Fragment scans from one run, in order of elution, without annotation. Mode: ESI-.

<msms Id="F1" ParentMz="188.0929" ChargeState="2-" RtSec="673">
<productMz>88.0400 100.0768 116.0717 126.0926 142.0874 144.0454 144.1031 170.0827 188.0930</productMz>
<height>1 10 20 6 1 1 28 1 100</height>
</msms>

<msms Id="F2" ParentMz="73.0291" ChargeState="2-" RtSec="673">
<productMz>52.5077 52.7518 53.1716 55.0183 56.3901 57.9950 66.4256 73.0291 76.1806</productMz>
<height>1 1 1 2 1 1 1 100 1</height>
</msms>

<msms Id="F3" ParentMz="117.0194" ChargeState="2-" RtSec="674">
<productMz>73.0291 99.0088 99.9258 117.0194</productMz>
<height>100 10 7 33</height>
</msms>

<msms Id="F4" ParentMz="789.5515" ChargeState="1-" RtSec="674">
<productMz>78.9588 96.9696 152.9960 153.9993 281.2487 282.2521 283.2644 284.2678 419.2565 420.2602</productMz>
<height>48 8 82 6 33 26 100 70 3 3</height>
</msms>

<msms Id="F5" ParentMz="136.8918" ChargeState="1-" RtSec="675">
<productMz>93.0345 99.9258 136.8919</productMz>
<height>1 1 100</height>
</msms>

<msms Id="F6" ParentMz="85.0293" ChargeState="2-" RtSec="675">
<productMz>56.9547 61.7391 62.9908 68.9558 82.8666 85.0293 97.4208</productMz>
<height>1 2 2 2 1 100 2</height>
</msms>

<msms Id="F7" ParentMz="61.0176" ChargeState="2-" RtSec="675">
<productMz>61.0176</productMz>
<height>100</height>
</msms>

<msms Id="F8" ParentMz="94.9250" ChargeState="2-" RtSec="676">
<productMz>76.9697 79.9571 94.9250</productMz>
<height>3 53 100</height>
</msms>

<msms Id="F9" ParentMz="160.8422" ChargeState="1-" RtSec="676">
<productMz>116.9285 160.8423</productMz>
<height>4 100</height>
</msms>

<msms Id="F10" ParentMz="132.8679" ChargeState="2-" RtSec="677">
<productMz>91.6334 115.0036 132.8679</productMz>
<height>1 1 100</height>
</msms>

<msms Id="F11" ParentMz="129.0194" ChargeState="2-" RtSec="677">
<productMz>59.0132 85.0293 85.0656 111.0451 129.0195</productMz>
<height>3 100 4 4 11</height>
</msms>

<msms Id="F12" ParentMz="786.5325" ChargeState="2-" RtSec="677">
<productMz>78.9588 96.9696 152.9960 279.2331 281.2487 283.2644</productMz>
<height>45 8 79 24 100 74</height>
</msms>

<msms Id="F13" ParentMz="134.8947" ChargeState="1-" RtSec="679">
<productMz>99.9257 134.8948</productMz>
<height>1 100</height>
</msms>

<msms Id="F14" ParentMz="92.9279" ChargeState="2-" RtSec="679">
<productMz>92.9280 93.0346</productMz>
<height>100 14</height>
</msms>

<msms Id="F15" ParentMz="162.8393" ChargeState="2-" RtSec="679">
<productMz>119.0503 162.8388</productMz>
<height>6 100</height>
</msms>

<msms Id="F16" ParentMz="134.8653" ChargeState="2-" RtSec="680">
<productMz>99.9258 134.8656</productMz>
<height>4 100</height>
</msms>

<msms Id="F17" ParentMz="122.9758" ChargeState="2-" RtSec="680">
<productMz>64.9698 79.9571 91.6330 94.9808 122.9759</productMz>
<height>3 60 4 53 100</height>
</msms>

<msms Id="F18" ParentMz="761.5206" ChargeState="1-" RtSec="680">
<productMz>78.9588 96.9696 152.9960 153.9994 168.0433 253.2174 254.2208 255.2331 256.2364 281.2487 282.2520 283.2643 284.2677 687.5462</productMz>
<height>71 10 100 9 24 22 14 52 31 25 18 64 50 5</height>
</msms>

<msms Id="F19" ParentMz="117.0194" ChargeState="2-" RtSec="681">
<productMz>73.0291 99.0088 99.9258 117.0194</productMz>
<height>100 11 7 33</height>
</msms>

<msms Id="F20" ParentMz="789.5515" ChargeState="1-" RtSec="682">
<productMz>78.9588 96.9696 152.9960 153.9993 281.2487 282.2521 283.2643 284.2677 419.2572</productMz>
<height>51 9 86 7 34 26 100 69 3</height>
</msms>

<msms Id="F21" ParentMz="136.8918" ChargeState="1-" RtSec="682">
<productMz>93.0345 99.9258 136.8919</productMz>
<height>1 1 100</height>
</msms>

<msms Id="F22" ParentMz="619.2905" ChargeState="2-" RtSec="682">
<productMz>59.0133 78.9587 96.9696 152.9960 171.0066 223.0014 241.0120 259.0223 259.2431 303.2331 315.0488 333.0596</productMz>
<height>4 21 4 100 5 14 36 4 10 73 16 3</height>
</msms>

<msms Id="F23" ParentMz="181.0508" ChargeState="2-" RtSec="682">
<productMz>72.9928 119.0503 135.0453 137.9947 163.0402 181.0508</productMz>
<height>21 34 62 11 100 78</height>
</msms>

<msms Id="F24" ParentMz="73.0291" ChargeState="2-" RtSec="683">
<productMz>51.2705 55.0183 60.3423 65.7023 73.0291 78.7430 81.5014</productMz>
<height>1 1 1 1 100 1 1</height>
</msms>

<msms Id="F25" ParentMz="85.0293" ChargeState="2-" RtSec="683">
<productMz>60.3518 80.8198 85.0293 91.4938 93.8956 97.6989</productMz>
<height>1 2 100 2 2 1</height>
</msms>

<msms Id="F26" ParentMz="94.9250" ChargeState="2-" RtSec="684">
<productMz>76.9697 79.9571 91.6317 94.9250</productMz>
<height>3 47 2 100</height>
</msms>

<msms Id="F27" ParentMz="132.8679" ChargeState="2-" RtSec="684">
<productMz>63.5699 115.0039 132.8680</productMz>
<height>1 1 100</height>
</msms>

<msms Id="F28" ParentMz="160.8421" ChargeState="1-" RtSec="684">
<productMz>116.9286 142.9250 160.8423</productMz>
<height>3 1 100</height>
</msms>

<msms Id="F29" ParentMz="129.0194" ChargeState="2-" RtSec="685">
<productMz>59.0132 85.0293 129.0195</productMz>
<height>5 100 15</height>
</msms>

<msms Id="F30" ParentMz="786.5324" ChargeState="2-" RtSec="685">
<productMz>78.9588 96.9696 152.9960 279.2330 281.2487 283.2643</productMz>
<height>42 7 81 22 100 70</height>
</msms>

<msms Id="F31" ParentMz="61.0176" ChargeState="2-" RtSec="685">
<productMz>61.0176</productMz>
<height>100</height>
</msms>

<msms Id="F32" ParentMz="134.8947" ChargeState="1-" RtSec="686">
<productMz>99.9258 134.8948</productMz>
<height>1 100</height>
</msms>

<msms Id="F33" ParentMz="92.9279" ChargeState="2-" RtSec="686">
<productMz>91.6336 92.9280 93.0345</productMz>
<height>2 100 16</height>
</msms>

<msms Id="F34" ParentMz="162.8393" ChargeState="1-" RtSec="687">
<productMz>119.0504 162.8388</productMz>
<height>3 100</height>
</msms>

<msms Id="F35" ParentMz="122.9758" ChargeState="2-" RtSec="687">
<productMz>64.9697 79.9571 94.9808 122.9759</productMz>
<height>2 55 48 100</height>
</msms>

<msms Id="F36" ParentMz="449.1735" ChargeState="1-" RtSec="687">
<productMz>73.9075 74.0244 78.9588 86.9820 148.8506 152.9962 193.0539 289.8539</productMz>
<height>3 100 4 3 3 8 4 4</height>
</msms>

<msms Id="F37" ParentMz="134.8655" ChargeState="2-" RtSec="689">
<productMz>99.9258 134.8655</productMz>
<height>4 100</height>
</msms>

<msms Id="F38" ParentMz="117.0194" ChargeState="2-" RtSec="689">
<productMz>73.0291 99.0088 99.9258 117.0194</productMz>
<height>100 11 5 32</height>
</msms>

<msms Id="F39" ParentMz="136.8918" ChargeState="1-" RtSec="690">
<productMz>93.0346 99.9257 136.8919</productMz>
<height>1 1 100</height>
</msms>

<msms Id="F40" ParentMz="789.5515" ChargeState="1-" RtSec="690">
<productMz>78.9588 96.9696 152.9960 153.9993 281.2486 282.2520 283.2643 284.2677 420.2602</productMz>
<height>49 9 87 6 34 24 100 73 3</height>
</msms>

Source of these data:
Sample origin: Mus musculus
Mass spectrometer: Thermo Exactive Plus Orbitrap
Study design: Mouse bone marrow-derived macrophages were stimulated with LPS, cystine starvation, or both to study a lytic cell death driven by innate immune signaling and metabolic disruption. Polar metabolites were profiled by untargeted HILIC LC-MS in positive and negative modes.
Time: 9 h
Genotype: wild type
Material: bone marrow-derived macrophages
Treatment: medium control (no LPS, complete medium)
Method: HILIC, negative mode
Title: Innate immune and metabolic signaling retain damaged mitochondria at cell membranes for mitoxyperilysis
